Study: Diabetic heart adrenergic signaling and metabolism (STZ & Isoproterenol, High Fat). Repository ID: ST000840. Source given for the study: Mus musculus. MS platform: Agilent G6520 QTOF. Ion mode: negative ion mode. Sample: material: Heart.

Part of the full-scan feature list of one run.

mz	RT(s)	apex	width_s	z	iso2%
258.921	16	3.2e3	15	-	-
233.002	18	1.5e3	55	-	-
271.100	58	1.4e3	43	-	-
842.592	71	1.6e3	33	-	-
233.003	72	1.6e3	8	-	-
233.044	76	1.5e3	99	-	-
233.001	81	1.5e3	20	-	-
271.100	87	1.3e3	15	-	-
844.605	91	1.7e3	90	1	-
285.099	92	1.3e3	30	-	-
599.529	95	2.8e3	26	1	35
233.003	95	1.3e3	10	-	-
502.253	98	1.4e3	10	-	-
503.269	99	2.0e3	12	-	-
431.178	99	1.4e3	7	-	-
345.092	100	5.6e3	10	1	45
388.134	100	2.7e3	9	-	-
249.040	100	2.6e3	12	-	-
317.098	100	1.8e3	9	-	-
331.104	100	1.8e3	12	-	-
489.274	100	1.6e3	6	-	-
389.127	100	1.4e3	11	-	-
402.144	100	1.4e3	8	-	-
274.054	101	4.3e3	9	-	-
327.022	101	2.2e3	10	-	-
339.035	101	2.1e3	10	-	-
286.908	101	1.8e3	7	-	-
472.248	101	1.6e3	15	-	-
329.095	101	1.6e3	7	-	-
517.270	101	1.5e3	8	-	-
486.247	101	1.4e3	13	-	-
247.043	102	6.0e3	13	-	-
325.024	102	4.7e3	13	-	-
116.967	102	2.1e3	17	-	-
470.258	102	2.0e3	14	-	-
529.281	102	1.5e3	7	1	83
515.278	102	1.5e3	12	-	-
275.108	102	1.5e3	14	-	-
501.263	102	1.4e3	9	-	-
122.969	104	5.5e3	14	-	-
